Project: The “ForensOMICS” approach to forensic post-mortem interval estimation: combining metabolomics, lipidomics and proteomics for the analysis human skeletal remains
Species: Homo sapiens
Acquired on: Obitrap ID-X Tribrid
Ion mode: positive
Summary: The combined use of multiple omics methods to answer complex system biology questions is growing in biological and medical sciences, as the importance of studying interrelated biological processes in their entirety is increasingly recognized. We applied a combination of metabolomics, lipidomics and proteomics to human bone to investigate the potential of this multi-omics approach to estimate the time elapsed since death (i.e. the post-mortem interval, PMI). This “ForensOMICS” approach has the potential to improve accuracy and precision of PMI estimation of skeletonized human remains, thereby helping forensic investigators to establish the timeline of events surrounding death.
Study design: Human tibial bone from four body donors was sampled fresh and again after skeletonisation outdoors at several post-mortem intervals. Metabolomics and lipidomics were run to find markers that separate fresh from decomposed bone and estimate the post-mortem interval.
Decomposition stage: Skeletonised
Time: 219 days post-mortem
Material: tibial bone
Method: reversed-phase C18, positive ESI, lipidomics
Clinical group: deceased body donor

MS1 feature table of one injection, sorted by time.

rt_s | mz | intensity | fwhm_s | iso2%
444 | 950.7276 | 2.0e5 | 13 | -
445 | 728.5905 | 6.0e5 | 7 | -
445 | 922.6697 | 3.1e5 | 9 | -
445 | 968.1689 | 2.8e5 | 11 | -
445 | 602.9462 | 2.2e5 | 31 | -
445 | 550.5217 | 1.9e5 | 3 | -
446 | 774.2552 | 5.2e5 | 4 | 62
446 | 782.5689 | 3.4e5 | 5 | -
446 | 783.5684 | 2.9e5 | 6 | -
446 | 801.0640 | 2.1e5 | 27 | -
446 | 809.5878 | 2.1e5 | 4 | -
446 | 701.5622 | 1.9e5 | 6 | -
446 | 802.2864 | 2.3e5 | 4 | -
447 | 803.2874 | 2.2e5 | 3 | -
447 | 730.5393 | 9.6e5 | 6 | -
447 | 776.5759 | 8.3e5 | 40 | -
447 | 570.5472 | 6.6e5 | 7 | -
447 | 423.4693 | 6.2e5 | 5 | -
447 | 902.6314 | 4.5e5 | 2 | -
447 | 487.3626 | 4.1e5 | 5 | -
447 | 582.5627 | 3.9e5 | 7 | -
447 | 548.5219 | 3.2e5 | 5 | -
447 | 686.5071 | 2.9e5 | 7 | -
447 | 378.3321 | 2.7e5 | 7 | -
447 | 526.5211 | 2.6e5 | 5 | -
447 | 908.6537 | 2.4e5 | 10 | -
447 | 748.5745 | 2.2e5 | 6 | -
447 | 1092.8512 | 2.0e5 | 3 | -
447 | 946.6573 | 2.0e5 | 32 | -
447 | 605.4257 | 2.0e5 | 9 | -
447 | 561.3989 | 2.0e5 | 3 | -
449 | 477.4798 | 6.8e5 | 6 | -
449 | 583.7464 | 2.8e5 | 11 | -
449 | 598.4209 | 2.7e5 | 11 | -
449 | 583.5664 | 2.3e5 | 4 | -
450 | 848.7214 | 7.5e5 | 5 | 26
450 | 820.6908 | 3.9e5 | 6 | -
450 | 685.5671 | 2.3e5 | 8 | -
450 | 924.6599 | 2.2e5 | 5 | -
450 | 727.6255 | 1.9e5 | 14 | -
450 | 642.4464 | 1.8e5 | 3 | -
450 | 808.5849 | 3.5e5 | 10 | -
451 | 509.7005 | 2.9e5 | 14 | -
452 | 835.6223 | 2.7e5 | 21 | -
452 | 569.0711 | 2.0e5 | 23 | -
452 | 430.3821 | 2.0e5 | 4 | -
453 | 822.7050 | 5.1e5 | 4 | -
453 | 757.6238 | 4.1e5 | 4 | -
453 | 643.5309 | 2.4e5 | 5 | -
453 | 794.6756 | 2.2e5 | 4 | -
453 | 924.6466 | 2.2e5 | 5 | -
453 | 368.3330 | 2.1e5 | 4 | -
453 | 903.1326 | 1.9e5 | 10 | -
454 | 563.4686 | 3.3e5 | 6 | -
455 | 608.5266 | 5.7e5 | 7 | -
455 | 461.4849 | 5.6e5 | 6 | -
456 | 666.5454 | 7.1e5 | 6 | -
458 | 641.7794 | 2.7e5 | 9 | -
458 | 504.3690 | 2.2e5 | 6 | -
458 | 772.5863 | 1.9e5 | 5 | -
458 | 945.6542 | 3.6e5 | 9 | -
458 | 665.5847 | 3.2e5 | 6 | -
458 | 652.6008 | 3.1e5 | 5 | -
458 | 607.5427 | 2.8e5 | 6 | -
458 | 520.3345 | 2.2e5 | 3 | -
458 | 1048.8254 | 2.0e5 | 3 | -
459 | 677.5213 | 6.5e5 | 4 | -
459 | 651.1231 | 4.3e5 | 5 | -
459 | 888.1132 | 3.9e5 | 10 | -
459 | 554.4279 | 3.7e5 | 6 | -
459 | 890.6410 | 2.9e5 | 5 | -
459 | 612.5058 | 2.8e5 | 11 | -
459 | 1170.8596 | 2.7e5 | 6 | -
459 | 391.3437 | 2.5e5 | 6 | -
459 | 704.5450 | 2.4e5 | 19 | -
459 | 908.6529 | 2.2e5 | 6 | -
459 | 582.5109 | 2.1e5 | 4 | -
459 | 568.4437 | 2.1e5 | 8 | -
459 | 463.3447 | 2.1e5 | 21 | -
459 | 812.7359 | 2.0e5 | 4 | -
459 | 564.0733 | 2.0e5 | 8 | -
459 | 573.4679 | 1.8e5 | 3 | -
460 | 758.5714 | 9.1e5 | 6 | -
460 | 689.5617 | 6.1e5 | 6 | -
460 | 575.4149 | 3.4e5 | 7 | -
460 | 868.6182 | 2.3e5 | 4 | -
460 | 696.0135 | 2.2e5 | 3 | -
460 | 1082.8072 | 2.2e5 | 6 | -
460 | 517.3733 | 2.1e5 | 4 | -
460 | 750.6260 | 2.1e5 | 6 | -
460 | 542.4271 | 1.9e5 | 14 | -
461 | 1185.8507 | 2.3e5 | 16 | -
462 | 670.6308 | 2.6e5 | 4 | -
462 | 724.5074 | 2.5e5 | 5 | -
462 | 556.5316 | 3.7e5 | 4 | -
462 | 822.6227 | 1.9e5 | 4 | -
463 | 574.4999 | 2.8e5 | 4 | -
463 | 820.6030 | 7.2e5 | 13 | -
463 | 565.5683 | 6.7e5 | 6 | -
463 | 569.0713 | 2.6e5 | 7 | -
463 | 584.5836 | 2.3e5 | 5 | -
463 | 680.8083 | 2.1e5 | 13 | -
463 | 431.3889 | 2.1e5 | 9 | -
463 | 583.7466 | 1.9e5 | 4 | -
464 | 950.6795 | 4.4e5 | 6 | -
464 | 1099.0197 | 4.2e5 | 6 | -
464 | 876.7455 | 3.2e5 | 6 | -
464 | 610.6265 | 3.0e5 | 3 | -
464 | 582.5578 | 2.9e5 | 6 | -
464 | 1076.0351 | 2.8e5 | 4 | -
465 | 729.6081 | 1.9e5 | 3 | -
465 | 583.5790 | 6.0e5 | 6 | -
465 | 510.0350 | 2.7e5 | 14 | -
465 | 602.9462 | 2.6e5 | 16 | -
466 | 1098.0161 | 6.2e5 | 5 | -
466 | 733.6240 | 5.9e5 | 5 | -
466 | 1141.8247 | 3.3e5 | 15 | -
466 | 585.5659 | 2.3e5 | 7 | -
466 | 717.5573 | 2.2e5 | 16 | -
466 | 682.6148 | 2.2e5 | 15 | -
466 | 636.5346 | 2.1e5 | 4 | -
467 | 938.6790 | 4.0e5 | 8 | -
467 | 549.4537 | 3.9e5 | 3 | -
467 | 805.5743 | 2.2e5 | 13 | -
467 | 685.5676 | 2.1e5 | 22 | -
467 | 526.5213 | 4.3e5 | 6 | -
467 | 668.6205 | 3.7e5 | 4 | -
467 | 713.0118 | 3.2e5 | 26 | -
467 | 990.1825 | 2.4e5 | 10 | -
467 | 848.6337 | 2.0e5 | 13 | -
467 | 749.5422 | 2.0e5 | 7 | -
467 | 946.6570 | 1.9e5 | 17 | -
468 | 564.0738 | 1.9e5 | 10 | -
468 | 578.4950 | 2.0e5 | 4 | -
469 | 712.6107 | 9.1e5 | 6 | -
469 | 800.6185 | 6.5e5 | 7 | -
469 | 590.5160 | 3.4e5 | 5 | -
469 | 600.5580 | 3.4e5 | 6 | -
469 | 779.0509 | 2.7e5 | 3 | -
469 | 829.6811 | 2.5e5 | 5 | -
469 | 580.9327 | 1.8e5 | 6 | -
469 | 558.4492 | 1.8e5 | 31 | -
469 | 636.6425 | 3.0e5 | 5 | -
471 | 591.5840 | 4.3e5 | 6 | -
471 | 617.6363 | 2.2e5 | 3 | -
471 | 504.3690 | 2.2e5 | 9 | -
471 | 546.5263 | 8.2e5 | 6 | -
471 | 679.6001 | 7.2e5 | 5 | -
471 | 586.5190 | 5.0e5 | 6 | -
471 | 643.5313 | 4.4e5 | 6 | -
471 | 908.2405 | 3.2e5 | 4 | -
471 | 624.9587 | 3.0e5 | 7 | -
471 | 688.5895 | 2.6e5 | 2 | -
471 | 706.5384 | 2.4e5 | 6 | -
471 | 450.3808 | 1.9e5 | 8 | -
471 | 651.4867 | 1.8e5 | 5 | -
472 | 705.6163 | 7.3e5 | 5 | -
472 | 892.2997 | 5.8e5 | 5 | -
472 | 893.3007 | 5.6e5 | 4 | 37
472 | 613.0975 | 1.9e5 | 9 | -
473 | 578.0802 | 9.8e5 | 10 | -
473 | 764.6420 | 6.1e5 | 7 | -
473 | 771.0534 | 5.1e5 | 6 | -
473 | 583.7469 | 4.3e5 | 3 | -
473 | 665.7982 | 3.5e5 | 4 | -
473 | 646.9723 | 3.1e5 | 5 | -
473 | 562.5207 | 2.6e5 | 6 | -
473 | 652.6010 | 2.5e5 | 2 | -
473 | 729.5939 | 2.4e5 | 45 | -
473 | 812.6180 | 2.1e5 | 3 | -
473 | 552.5366 | 1.9e5 | 4 | -
473 | 388.2562 | 5.5e5 | 37 | -
473 | 607.5431 | 4.4e5 | 5 | -
473 | 793.0662 | 4.0e5 | 11 | -
473 | 532.3869 | 3.6e5 | 11 | -
473 | 745.6244 | 3.3e5 | 6 | -
473 | 848.5944 | 2.2e5 | 7 | -
473 | 484.3833 | 2.2e5 | 20 | -
474 | 598.0873 | 4.2e5 | 10 | -
474 | 690.5312 | 2.7e5 | 8 | -
474 | 504.7039 | 2.1e5 | 8 | -
475 | 702.4151 | 3.9e5 | 8 | -
475 | 536.4057 | 3.8e5 | 8 | -
475 | 585.4433 | 3.6e5 | 20 | -
476 | 677.5021 | 9.3e5 | 5 | -
476 | 750.5236 | 9.0e5 | 8 | 18
476 | 585.5665 | 5.6e5 | 5 | -
476 | 807.6843 | 5.4e5 | 6 | -
476 | 487.3625 | 5.2e5 | 11 | -
476 | 443.3372 | 4.7e5 | 10 | -
476 | 732.4967 | 4.3e5 | 9 | -
476 | 753.4257 | 3.7e5 | 5 | -
476 | 779.5867 | 3.6e5 | 8 | -
476 | 753.5616 | 2.7e5 | 6 | -
476 | 694.4970 | 2.5e5 | 6 | -
476 | 762.5582 | 2.5e5 | 14 | -
476 | 862.6790 | 2.3e5 | 15 | -
476 | 484.4135 | 2.2e5 | 18 | -
476 | 668.2979 | 8.0e5 | 2 | -
476 | 607.3929 | 7.9e5 | 5 | -
